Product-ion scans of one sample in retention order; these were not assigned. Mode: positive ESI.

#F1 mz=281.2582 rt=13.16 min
msms = [(249.197, 1.00), (249.233, 0.49), (263.249, 0.03), (266.999, 0.02), (267.206, 0.07), (281.260, 0.49)]

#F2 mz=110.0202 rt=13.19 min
msms = [(67.055, 0.02), (68.058, 0.03), (72.938, 0.03), (77.999, 0.27), (87.005, 1.00), (90.948, 0.05), (96.010, 0.08)]

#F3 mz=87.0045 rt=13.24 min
msms = [(53.003, 0.07), (55.935, 0.03), (59.050, 0.04), (67.055, 0.03), (69.071, 1.00), (72.938, 0.41), (77.999, 0.04), (85.007, 0.03), (87.005, 0.14)]

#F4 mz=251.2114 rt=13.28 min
msms = [(57.071, 0.01), (84.986, 0.01), (98.985, 0.17), (107.996, 0.01), (129.131, 0.01), (195.169, 0.01), (251.212, 1.00)]

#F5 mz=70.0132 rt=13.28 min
msms = [(56.966, 1.00), (58.505, 0.36), (67.511, 0.60)]

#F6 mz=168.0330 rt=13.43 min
msms = [(56.966, 0.14), (68.016, 0.05), (84.960, 0.32), (85.964, 0.06), (115.055, 0.07), (117.960, 0.22), (126.956, 0.15), (127.007, 0.24), (140.951, 0.06), (144.966, 0.06), (145.017, 0.66), (148.036, 0.06), (157.041, 0.15), (163.028, 1.00), (166.046, 0.18)]

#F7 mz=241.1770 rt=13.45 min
msms = [(50.071, 0.02), (74.062, 0.02), (75.026, 0.03), (105.034, 0.05), (106.037, 0.07), (134.068, 0.03), (162.063, 0.11), (163.065, 0.11), (195.108, 0.04), (223.103, 0.13), (241.177, 1.00)]

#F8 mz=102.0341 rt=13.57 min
msms = [(56.058, 0.04), (56.966, 1.00), (60.958, 0.05), (68.012, 0.02), (70.013, 0.21), (74.061, 0.05), (79.018, 0.35), (84.089, 0.07), (88.024, 0.11)]

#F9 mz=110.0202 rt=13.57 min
msms = [(67.055, 0.03), (68.058, 0.04), (72.938, 0.03), (77.999, 0.25), (87.005, 1.00), (90.948, 0.03), (96.010, 0.07)]

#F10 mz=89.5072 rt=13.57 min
msms = [(55.935, 0.10), (60.958, 0.07), (65.993, 0.03), (68.953, 0.03), (71.930, 0.11), (72.081, 0.09), (72.938, 0.54), (74.998, 0.11), (76.933, 0.04), (77.999, 0.24), (87.005, 1.00)]

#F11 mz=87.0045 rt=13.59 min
msms = [(53.003, 0.10), (69.071, 1.00), (72.938, 0.31), (77.999, 0.08), (85.007, 0.09), (87.005, 0.13)]

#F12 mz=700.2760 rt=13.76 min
msms = [(51.908, 0.04), (192.958, 0.05), (200.849, 0.04), (210.968, 0.05), (228.979, 0.10), (243.266, 0.04), (270.990, 0.10), (298.984, 0.07), (308.989, 0.04), (328.263, 0.13), (354.214, 0.08), (355.009, 0.21), (373.021, 0.64), (384.221, 0.83), (391.031, 0.09), (446.174, 0.32), (464.187, 1.00), (482.197, 0.74), (538.223, 0.73), (580.232, 0.08), (700.280, 0.19)]

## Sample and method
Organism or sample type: Caenorhabditis elegans
Mass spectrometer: Q Exactive HF
Method: MS2 acquisition: top5
Material: spent medium (exo-metabolome)
Genotype: wild type (N2)
Title: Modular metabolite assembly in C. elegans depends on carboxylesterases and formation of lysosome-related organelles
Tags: metabolomics, C. elegans, carboxylesterase, biosynthesis, Lysosome related organelles, Gut granules
